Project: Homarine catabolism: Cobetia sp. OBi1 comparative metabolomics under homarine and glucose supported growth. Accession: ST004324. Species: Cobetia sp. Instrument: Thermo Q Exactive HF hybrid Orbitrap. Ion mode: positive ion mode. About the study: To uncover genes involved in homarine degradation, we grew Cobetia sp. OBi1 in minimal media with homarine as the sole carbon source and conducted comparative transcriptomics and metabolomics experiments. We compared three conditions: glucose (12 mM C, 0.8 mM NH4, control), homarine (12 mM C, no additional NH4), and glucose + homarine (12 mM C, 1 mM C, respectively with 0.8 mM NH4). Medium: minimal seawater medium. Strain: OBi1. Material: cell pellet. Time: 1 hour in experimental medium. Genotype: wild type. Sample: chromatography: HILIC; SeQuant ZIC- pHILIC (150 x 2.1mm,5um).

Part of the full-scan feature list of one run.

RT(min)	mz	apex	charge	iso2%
17.15	431.015	8.2e3	-	-
17.17	399.892	1.5e4	-	-
17.17	179.035	9.7e3	-	-
17.28	97.051	9.6e3	-	-
17.30	120.056	1.9e4	-	-
17.30	106.066	9.8e3	-	-
17.31	130.050	8.4e4	-	-
17.31	147.077	5.8e4	-	-
17.31	141.074	4.9e4	-	-
17.31	286.114	1.9e4	-	-
17.31	144.080	1.9e4	-	-
17.31	142.080	1.6e4	-	-
17.31	124.100	1.5e4	-	-
17.31	155.087	1.5e4	-	-
17.31	223.945	9.6e3	-	-
17.31	244.024	9.4e3	-	-
17.31	128.082	8.5e3	-	-
17.31	96.064	8.3e3	-	-
17.33	153.090	4.0e4	-	-
17.33	291.069	3.3e4	-	-
17.33	80.949	3.0e4	-	-
17.33	161.092	2.7e4	-	-
17.33	82.946	1.3e4	-	-
17.33	134.097	8.8e3	-	-
17.33	298.903	8.3e3	-	-
17.33	179.064	8.2e3	-	-
17.33	99.067	8.1e3	-	-
17.40	226.180	1.3e4	-	-
17.42	203.007	1.5e4	-	-
17.42	228.233	9.0e3	-	-
17.42	300.885	8.5e3	-	-
17.44	230.085	1.0e4	-	-
17.47	335.979	1.9e4	-	-
17.49	141.102	8.7e3	-	-
17.51	159.077	3.9e4	-	-
17.53	261.121	9.0e3	-	-
17.56	274.960	1.3e4	-	-
17.56	279.915	1.0e4	-	-
17.58	257.933	7.7e4	-	-
17.58	284.871	2.1e4	-	-
17.58	306.853	9.3e3	-	-
17.58	151.097	8.0e3	-	-
17.60	262.889	3.4e4	-	-
17.60	214.984	3.1e4	-	-
17.60	318.113	1.1e4	-	-
17.62	219.048	9.1e3	-	-
17.67	294.952	1.8e4	-	-
17.67	222.950	1.6e4	-	-
17.69	229.199	1.6e4	-	-
17.71	249.961	1.1e4	-	-
17.72	200.968	3.9e4	-	-
17.72	224.909	1.2e4	-	-
17.76	198.950	9.2e3	-	-
17.78	169.002	1.1e4	-	-
17.78	74.072	7.9e3	-	-
17.79	141.984	2.2e4	-	-
17.79	183.993	1.2e4	-	-
17.79	232.912	1.1e4	-	-
17.81	178.986	8.5e4	-	-
17.81	186.953	7.9e4	-	-
17.81	183.010	1.6e4	-	-
17.83	207.018	7.2e4	-	-
17.83	193.002	7.1e4	-	-
17.83	194.998	3.1e4	-	-
17.83	181.997	2.8e4	-	-
17.83	210.930	1.9e4	-	-
17.83	202.964	1.4e4	-	-
17.83	183.018	8.5e3	-	-
17.85	224.946	8.6e3	-	-
17.86	188.948	3.1e4	-	-
17.86	196.013	1.1e4	-	-
17.88	166.966	1.3e4	-	-
17.88	198.008	9.8e3	-	-
17.90	208.935	5.2e4	-	-
17.90	230.917	2.7e4	-	-
17.93	164.971	3.3e4	-	-
17.97	139.988	5.7e4	-	-
17.99	180.982	3.5e4	-	-
17.99	209.013	2.5e4	-	-
17.99	290.975	9.4e3	-	-
18.00	216.980	1.1e4	-	-
18.00	122.547	9.0e3	-	-
18.04	181.015	3.8e4	-	-
18.04	226.904	9.2e3	-	-
18.04	246.891	8.8e3	-	-
18.04	179.990	8.3e3	-	-
18.04	250.051	7.9e3	-	-
18.06	231.070	2.3e4	-	-
18.06	129.103	1.7e4	-	-
18.06	209.075	1.6e4	-	-
18.06	210.029	1.4e4	-	-
18.14	191.077	6.7e4	-	-
18.14	191.103	1.3e4	-	-
18.14	158.097	8.6e3	-	-
18.16	249.068	8.9e3	-	-
18.18	106.066	8.8e3	-	-
18.20	169.095	4.6e4	-	-
18.20	312.041	8.5e3	-	-
18.21	156.991	5.2e4	-	-
18.21	138.055	2.8e4	-	-
18.21	141.074	2.7e4	-	-
18.21	291.069	1.4e4	-	-
18.21	144.080	8.7e3	-	-
18.25	216.096	1.3e4	-	-
18.27	147.077	3.8e4	-	-
18.27	158.986	2.1e4	-	-
18.27	151.097	8.3e3	-	-
18.30	298.910	1.1e4	-	-
18.30	274.937	8.6e3	-	-
18.30	416.862	8.1e3	-	-
18.32	121.973	8.3e3	-	-
18.32	431.015	8.2e3	-	-
18.34	113.060	9.1e3	-	-
18.35	142.052	1.0e4	-	-
18.35	137.050	7.9e3	-	-
18.37	73.085	7.9e3	-	-
18.39	202.918	8.5e3	-	-
18.39	412.889	8.2e3	-	-
18.39	229.073	8.0e3	-	-
18.41	181.048	9.0e3	-	-
18.41	223.945	8.8e3	-	-
18.41	230.085	8.3e3	-	-
18.42	60.067	1.1e4	-	-
18.42	228.233	9.1e3	-	-
18.42	244.024	9.0e3	-	-
18.42	273.254	8.9e3	-	-
18.42	252.046	8.8e3	-	-
18.42	226.905	8.8e3	-	-
18.42	157.029	8.5e3	-	-
18.42	140.144	8.2e3	-	-
18.44	138.055	8.0e4	-	-
18.44	147.077	6.5e4	-	-
18.44	153.090	5.3e4	-	-
18.44	141.074	4.9e4	-	-
18.44	161.092	3.7e4	-	-
18.44	84.045	3.6e4	-	-
18.44	291.069	3.4e4	-	-
18.44	80.949	3.2e4	-	-
18.44	286.114	2.9e4	-	-
18.44	112.087	2.5e4	-	-
18.44	124.100	1.9e4	-	-
18.44	155.087	1.7e4	-	-
18.44	151.012	1.4e4	-	-
18.44	82.946	1.2e4	-	-
18.44	343.296	9.7e3	-	-
18.44	247.166	8.3e3	-	-
18.46	117.114	3.8e4	-	-
18.46	145.097	1.0e4	-	-
18.46	227.114	7.9e3	-	-
18.53	147.077	6.0e4	-	-
18.53	141.074	5.4e4	-	-
18.53	142.080	2.1e4	-	-
18.53	99.067	1.0e4	-	-
18.53	136.087	9.7e3	-	-
18.58	438.843	8.5e3	-	-
18.60	124.041	3.8e4	-	-
18.62	102.075	8.0e3	-	-
18.67	416.862	8.2e3	-	-
18.69	244.191	1.5e4	-	-
18.83	60.067	8.6e3	-	-
18.88	138.105	5.4e4	-	-
18.88	219.083	3.1e4	-	-
18.88	128.082	9.2e3	-	-
18.88	263.105	9.2e3	-	-
18.88	247.166	8.2e3	-	-
18.88	127.098	8.0e3	-	-
18.88	279.159	7.9e3	-	-
18.90	62.049	9.9e3	-	-
18.91	117.139	9.0e3	-	-
18.93	158.093	1.9e4	-	-
18.93	122.111	9.6e3	-	-
18.93	66.035	9.0e3	-	-
18.93	142.052	8.8e3	-	-
18.93	264.101	8.4e3	-	-
18.95	197.101	5.4e4	-	-
18.95	138.055	5.3e4	-	-
18.95	147.077	4.9e4	-	-
18.95	130.098	3.3e4	-	-
18.95	176.116	3.3e4	-	-
18.95	141.074	3.1e4	-	-
18.95	85.040	8.8e3	-	-
18.95	245.065	8.3e3	-	-
18.95	156.102	7.9e3	-	-
18.97	122.085	4.9e4	-	-
18.97	93.041	9.3e3	-	-
18.97	238.115	9.3e3	-	-
18.97	189.099	8.3e3	-	-
18.97	343.296	8.0e3	-	-
18.98	229.091	7.6e4	-	-
18.98	184.130	7.3e4	-	-
18.98	138.105	6.5e4	-	-
18.98	167.104	3.8e4	-	-
18.98	269.084	1.4e4	-	-
18.98	273.254	9.1e3	-	-
18.98	79.990	8.2e3	-	-
19.00	248.123	1.8e4	-	-
19.00	75.076	1.1e4	-	-
19.02	224.100	8.3e3	-	-
19.03	413.988	1.9e4	-	-
19.03	223.083	9.7e3	-	-
19.03	287.082	8.6e3	-	-
19.05	247.090	1.8e4	-	-
19.05	229.117	1.3e4	-	-
19.05	252.940	1.1e4	-	-
19.07	136.103	1.6e4	-	-
19.10	166.046	1.3e4	-	-
19.10	76.040	1.0e4	-	-
19.10	122.547	8.6e3	-	-
19.15	124.041	4.3e4	-	-
19.21	134.097	9.7e3	-	-
19.22	96.056	6.5e4	-	-
19.22	69.045	4.1e4	-	-
19.22	120.056	4.0e4	-	-
19.22	85.052	3.1e4	-	-
19.22	86.097	2.9e4	-	-
19.22	107.061	2.5e4	-	-
19.22	106.066	1.8e4	-	-
19.22	97.051	1.5e4	-	-
19.22	120.081	1.1e4	-	-
19.22	72.045	9.0e3	-	-
19.22	126.103	8.5e3	-	-
19.24	126.078	8.6e3	-	-
19.24	135.067	8.4e3	-	-
19.27	141.102	8.0e3	-	-
19.27	183.161	8.0e3	-	-
19.29	178.058	7.9e3	-	-
19.34	113.046	2.0e4	-	-
19.34	324.077	8.1e3	-	-
19.34	93.074	8.0e3	-	-
19.36	140.144	8.3e3	-	-
19.38	140.107	7.9e3	-	-
19.40	60.067	8.0e3	-	-
19.41	397.974	9.4e3	-	-
19.41	447.926	8.5e3	-	-
19.43	89.035	2.2e4	-	-
19.43	240.143	8.2e3	-	-
19.46	370.963	9.6e3	-	-
19.46	142.086	8.7e3	-	-
19.48	202.964	8.5e3	-	-
19.52	159.077	2.8e4	-	-
19.55	156.102	8.4e3	-	-
19.60	402.884	9.1e3	-	-
19.64	152.082	9.0e3	-	-
19.64	431.014	8.9e3	-	-
19.69	356.881	8.6e3	-	-
19.69	119.084	8.2e3	-	-
19.69	137.981	8.1e3	-	-
19.73	140.959	3.1e4	-	-
19.74	123.007	1.4e4	-	-
19.74	204.913	9.2e3	-	-
19.74	202.934	8.0e3	-	-
19.81	164.930	3.8e4	-	-
19.87	179.035	2.0e4	-	-
19.96	242.908	1.5e4	-	-
19.99	296.918	1.4e4	-	-
20.01	160.902	1.7e4	-	-
20.08	228.232	8.1e3	-	-
20.10	143.011	1.0e4	-	-
20.11	230.085	8.5e3	-	-
20.13	124.059	1.4e4	-	-
20.13	223.955	1.1e4	-	-
20.15	278.903	2.8e4	-	-
20.15	136.946	9.7e3	-	-
20.15	204.913	8.1e3	-	-
20.18	136.950	1.9e4	-	-
20.25	159.077	6.9e4	-	-
20.25	147.077	1.0e4	-	-
20.27	124.041	4.5e4	-	-
20.27	422.869	1.1e4	-	-
20.29	176.962	9.2e3	-	-
20.29	198.944	7.9e3	-	-
20.31	149.014	2.9e4	-	-
20.31	122.547	1.1e4	-	-
20.31	222.921	8.8e3	-	-
20.32	252.916	1.2e4	-	-
20.34	187.978	9.7e3	-	-
20.36	82.015	1.0e4	-	-
20.41	120.056	3.7e4	-	-
20.41	85.052	2.8e4	-	-
20.41	106.066	2.0e4	-	-
20.41	97.051	1.9e4	-	-
20.41	144.081	1.4e4	-	-
20.41	120.081	1.4e4	-	-
20.41	186.912	1.3e4	-	-
20.41	134.097	1.0e4	-	-
20.41	148.112	9.9e3	-	-
20.41	124.076	9.5e3	-	-
20.41	70.041	9.2e3	-	-
20.41	135.067	9.1e3	-	-
20.41	108.045	8.7e3	-	-
20.41	198.017	8.6e3	-	-
20.41	156.139	8.3e3	-	-
20.43	96.056	5.5e4	-	-
20.43	107.061	2.0e4	-	-
20.43	107.967	1.5e4	-	-
20.43	252.046	1.4e4	-	-
20.43	137.057	1.4e4	-	-
20.43	126.078	9.8e3	-	-
20.43	99.067	8.0e3	-	-
20.45	159.077	7.3e4	-	-
20.45	125.038	5.4e4	-	-
20.45	138.055	4.3e4	-	-
20.46	135.102	9.0e3	-	-
20.46	434.870	8.1e3	-	-
20.48	300.977	1.6e4	-	-
20.48	412.889	9.6e3	-	-
20.48	317.079	8.0e3	-	-
20.50	536.865	1.5e4	-	-
20.50	226.905	8.8e3	-	-
20.51	82.066	8.5e3	-	-
20.53	201.973	8.2e3	-	-
20.57	124.042	4.1e4	-	-
20.60	103.956	3.4e4	-	-
20.60	478.865	8.1e3	-	-
20.64	78.956	6.4e4	-	-
20.64	234.918	4.2e4	-	-
20.65	124.004	1.6e4	-	-
20.65	311.945	1.0e4	-	-
20.65	259.951	8.3e3	-	-
20.69	122.547	8.4e3	-	-
20.71	250.892	1.5e4	-	-
20.72	157.029	1.1e4	-	-
20.72	180.904	9.4e3	-	-
20.74	116.002	7.9e3	-	-
20.76	192.062	7.8e3	-	-
20.77	146.926	1.4e4	-	-
20.77	151.097	7.9e3	-	-
20.79	188.942	1.3e4	-	-
20.79	142.052	1.2e4	-	-
20.79	101.035	8.8e3	-	-
20.79	112.040	8.5e3	-	-
20.81	274.911	1.3e4	-	-
20.81	184.075	8.9e3	-	-
20.81	156.102	7.9e3	-	-
20.83	188.958	1.6e4	-	-
20.83	233.968	8.4e3	-	-
20.84	168.946	7.2e4	-	-
20.84	268.894	1.6e4	-	-
20.84	278.995	1.3e4	-	-
20.84	382.878	8.4e3	-	-
20.86	453.881	1.0e4	-	-
20.88	162.929	2.7e4	-	-
20.88	299.943	2.0e4	-	-
20.88	292.909	1.4e4	-	-
20.88	356.881	8.0e3	-	-
20.92	139.076	8.4e3	-	-
20.93	300.885	1.3e4	-	-
20.93	117.139	9.7e3	-	-
20.93	167.107	8.3e3	-	-
20.95	226.937	2.5e4	-	-
20.95	140.021	1.7e4	-	-
20.97	97.992	8.3e4	-	-
20.99	179.011	1.2e4	-	-
20.99	434.870	8.3e3	-	-
21.00	181.031	8.2e3	-	-
21.02	198.950	1.1e4	-	-
21.02	135.102	8.1e3	-	-
21.04	203.956	4.5e4	-	-
21.06	370.983	1.4e4	-	-
21.06	475.958	7.9e3	-	-
21.08	142.086	8.4e3	-	-
21.08	96.053	7.9e3	-	-
21.09	138.055	5.4e4	-	-
21.09	159.077	4.5e4	-	-
21.09	80.949	9.0e3	-	-
21.09	258.917	7.9e3	-	-
21.11	402.884	7.9e3	-	-
21.13	300.943	1.0e4	-	-
21.15	158.165	2.7e4	-	-
21.15	184.920	2.5e4	-	-
21.15	221.017	1.3e4	-	-
21.15	259.917	1.3e4	-	-
21.15	336.860	1.2e4	-	-
21.16	197.009	1.7e4	-	-
21.18	452.882	4.4e4	-	-
21.18	240.919	2.2e4	-	-
21.18	202.918	1.2e4	-	-
21.18	181.939	9.3e3	-	-
21.20	165.031	8.2e3	-	-
21.20	144.081	7.8e3	-	-
21.20	286.249	7.8e3	-	-
21.22	184.181	3.2e4	-	-
21.22	414.837	8.6e3	-	-
21.23	193.134	8.5e3	-	-
21.23	315.921	8.3e3	-	-
21.25	199.950	8.1e3	-	-
21.27	222.966	1.4e4	-	-
21.27	122.946	9.6e3	-	-
21.32	402.884	8.5e3	-	-
21.34	192.062	8.5e3	-	-
21.36	224.100	9.5e3	-	-
21.43	96.958	1.4e4	-	-
21.46	468.855	9.2e3	-	-
21.48	166.065	7.9e4	-	-
21.50	130.967	8.1e4	-	-
21.50	182.078	4.8e4	-	-
21.50	137.050	1.5e4	-	-
21.50	214.181	8.0e3	-	-
21.51	138.055	4.6e4	-	-
21.51	447.348	3.4e4	-	-
